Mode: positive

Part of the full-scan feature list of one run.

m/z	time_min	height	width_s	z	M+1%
979.596	4.06	6.3e4	2	3	132
597.547	4.06	5.9e4	2	-	-
734.209	4.06	5.9e4	2	-	-
592.342	4.06	4.9e4	3	-	-
584.939	4.06	4.7e4	2	-	-
734.932	4.06	4.6e4	2	-	-
725.426	4.06	4.3e4	3	-	-
980.595	4.06	4.1e4	1	-	-
743.432	4.06	3.8e4	2	-	-
743.681	4.06	3.8e4	1	-	-
496.148	4.06	3.6e4	2	-	-
725.694	4.06	3.3e4	1	-	-
981.571	4.06	2.8e4	1	-	-
491.636	4.06	2.8e4	2	-	-
499.462	4.06	2.5e4	1	-	-
750.961	4.06	9.8e4	1	-	-
589.362	4.06	8.9e4	2	-	-
992.607	4.06	8.1e4	2	3	170
596.747	4.06	7.4e4	2	1	44
507.146	4.06	7.1e4	2	-	-
589.561	4.06	6.2e4	2	-	-
607.951	4.06	5.8e4	2	-	-
607.350	4.06	5.5e4	1	-	-
593.143	4.06	4.4e4	2	-	-
500.634	4.06	4.4e4	2	-	-
593.343	4.06	3.9e4	2	-	-
741.682	4.06	3.8e4	1	2	93
496.967	4.06	3.5e4	2	-	-
754.186	4.06	3.2e4	2	-	-
601.947	4.06	3.1e4	2	-	-
499.143	4.06	2.8e4	2	-	-
606.151	4.07	9.1e4	2	-	-
744.962	4.07	9.0e4	2	2	50
601.349	4.07	8.8e4	2	1	58
614.552	4.07	7.0e4	2	-	-
608.950	4.07	6.3e4	2	-	-
605.552	4.07	6.0e4	2	-	-
606.352	4.07	6.0e4	2	-	-
994.267	4.07	5.4e4	2	3	129
745.210	4.07	5.4e4	2	-	-
506.316	4.07	5.3e4	3	-	-
593.746	4.07	5.2e4	2	-	-
610.754	4.07	5.1e4	2	-	-
736.430	4.07	4.9e4	2	-	-
616.157	4.07	4.8e4	2	-	-
503.476	4.07	4.5e4	2	-	-
602.549	4.07	4.5e4	2	-	-
746.437	4.07	4.2e4	2	-	-
754.443	4.07	3.7e4	2	-	-
741.930	4.07	3.7e4	2	-	-
608.178	4.07	9.4e4	1	-	-
603.574	4.07	9.3e4	2	-	-
761.966	4.07	8.9e4	2	-	-
613.357	4.07	8.4e4	2	-	-
614.954	4.07	7.8e4	2	-	-
513.654	4.07	7.7e4	2	-	-
610.152	4.07	7.1e4	2	1	60
503.309	4.07	7.0e4	3	-	-
762.958	4.07	6.9e4	2	-	-
511.646	4.07	6.9e4	2	-	-
514.650	4.07	6.8e4	2	2	95
755.964	4.07	6.5e4	2	-	-
614.355	4.07	6.3e4	2	1	60
510.814	4.07	6.0e4	2	-	-
617.758	4.07	5.8e4	2	1	57
515.310	4.07	5.3e4	2	1	53
756.219	4.07	5.0e4	1	-	-
625.564	4.07	4.6e4	2	-	-
511.811	4.07	3.9e4	2	-	-
752.942	4.07	3.5e4	1	-	-
756.945	4.07	3.3e4	1	-	-
714.923	4.07	2.5e4	3	-	-
606.974	4.08	9.8e4	2	-	-
616.984	4.08	9.4e4	1	-	-
518.154	4.08	9.3e4	2	-	-
605.949	4.08	9.1e4	2	-	-
617.959	4.08	8.6e4	2	-	-
623.762	4.08	7.9e4	2	-	-
610.577	4.08	7.9e4	2	-	-
772.973	4.08	7.6e4	1	-	-
766.972	4.08	7.1e4	3	2	104
612.381	4.08	6.5e4	2	-	-
522.481	4.08	6.4e4	2	-	-
623.162	4.08	6.1e4	2	1	58
517.988	4.08	6.1e4	2	3	80
510.647	4.08	5.9e4	2	-	-
513.485	4.08	5.8e4	2	-	-
615.156	4.08	5.3e4	2	-	-
627.561	4.08	5.2e4	1	-	-
518.978	4.08	5.2e4	1	-	-
619.562	4.08	4.4e4	2	-	-
768.203	4.08	4.2e4	1	-	-
522.299	4.08	4.1e4	1	-	-
611.351	4.08	4.1e4	2	-	-
767.950	4.08	2.8e4	1	2	148
529.323	4.08	9.7e4	2	-	-
626.392	4.08	9.5e4	2	-	-
773.717	4.08	9.5e4	2	-	-
520.826	4.08	9.1e4	2	3	93
525.489	4.08	8.3e4	2	-	-
